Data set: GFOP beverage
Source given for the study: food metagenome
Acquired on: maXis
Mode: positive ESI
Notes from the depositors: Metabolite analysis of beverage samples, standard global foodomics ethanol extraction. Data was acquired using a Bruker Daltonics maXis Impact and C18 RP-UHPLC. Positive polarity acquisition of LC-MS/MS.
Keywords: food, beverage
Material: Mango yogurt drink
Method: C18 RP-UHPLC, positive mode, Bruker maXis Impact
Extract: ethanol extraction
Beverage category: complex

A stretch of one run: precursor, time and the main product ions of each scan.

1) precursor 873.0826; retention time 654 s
strong (>30%): 873.0743
medium (5-30%): 707.4521
weak (<5%): 869.7118

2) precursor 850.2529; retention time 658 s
strong (>30%): 371.1030 359.0297 355.0706
medium (5-30%): 445.1222 430.0917 429.0912 373.0977 372.1045 361.0259 360.0313 357.0715 356.0732 341.0199 301.0569 300.0638 299.0630 297.0832 285.0069 282.0493 281.0529 225.0449 224.0684 223.0645 167.0552 149.0463
weak (<5%): 431.0907 415.0373 298.0860

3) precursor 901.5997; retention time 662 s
strong (>30%): 901.5975
medium (5-30%): 601.5195
weak (<5%): 899.6288 897.7437 881.5960 765.5057 708.4501 707.4582 650.4167 649.4160 602.5178 599.5039 533.3313 475.2780 417.2492 157.1229

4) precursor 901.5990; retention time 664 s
strong (>30%): 901.5986
medium (5-30%): 603.5276 601.5168
weak (<5%): 899.6196 898.7516 878.6055 766.5036 707.4407 649.3973 617.5214 602.5134 188.0928

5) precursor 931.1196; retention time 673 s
strong (>30%): 931.1183
weak (<5%): 928.6177 881.5925 823.5267 765.4991 649.4167 591.3636 533.3290 417.2495

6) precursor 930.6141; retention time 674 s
strong (>30%): 930.6170
weak (<5%): 928.6479 907.6258 823.5370 765.4920 707.4526 649.4153 591.3740 533.3332 475.2888 417.2384

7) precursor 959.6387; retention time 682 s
strong (>30%): 959.6387
medium (5-30%): 957.6526 901.7339 765.4964 649.4069
weak (<5%): 957.1619 939.6200 905.7569 902.7257 823.5426 157.1225

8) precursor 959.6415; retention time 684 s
strong (>30%): 959.6411
medium (5-30%): 901.7194
weak (<5%): 957.6563 939.6051 882.5895 881.5905 824.5422 765.4949 707.4709 533.3341 475.2900 200.1209 157.1232 87.0420

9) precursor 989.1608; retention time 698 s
strong (>30%): 989.1629
medium (5-30%): 986.1738
weak (<5%): 823.5384 707.4580 533.3289

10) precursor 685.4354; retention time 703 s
strong (>30%): 685.4368
weak (<5%): 683.4406

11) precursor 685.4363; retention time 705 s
strong (>30%): 685.4362

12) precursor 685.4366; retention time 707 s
strong (>30%): 685.4365

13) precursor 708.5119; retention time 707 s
strong (>30%): 664.4586 663.4551 608.3948 607.3915 552.3306 551.3301 495.2664
medium (5-30%): 705.4736 665.4594 609.3965 553.3364 496.2702 439.2040
weak (<5%): 440.2069

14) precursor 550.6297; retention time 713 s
strong (>30%): 550.6296

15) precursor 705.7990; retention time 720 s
strong (>30%): 705.7979
medium (5-30%): 703.5596 663.4528 607.3976 551.3282 495.2645
weak (<5%): 690.4620 690.1348 608.4014 591.3648 496.2677 481.2978

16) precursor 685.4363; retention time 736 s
strong (>30%): 685.4358
medium (5-30%): 683.4424
weak (<5%): 682.7258

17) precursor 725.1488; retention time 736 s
strong (>30%): 725.1470 685.4354
medium (5-30%): 710.1480 687.4485 686.4334 423.2739

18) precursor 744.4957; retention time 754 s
strong (>30%): 744.4948
medium (5-30%): 741.4948 729.8304 728.8243 394.2348

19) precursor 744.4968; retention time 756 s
strong (>30%): 744.4944
medium (5-30%): 729.1550 568.3693 394.2482 365.2241

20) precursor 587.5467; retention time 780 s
strong (>30%): 587.5485
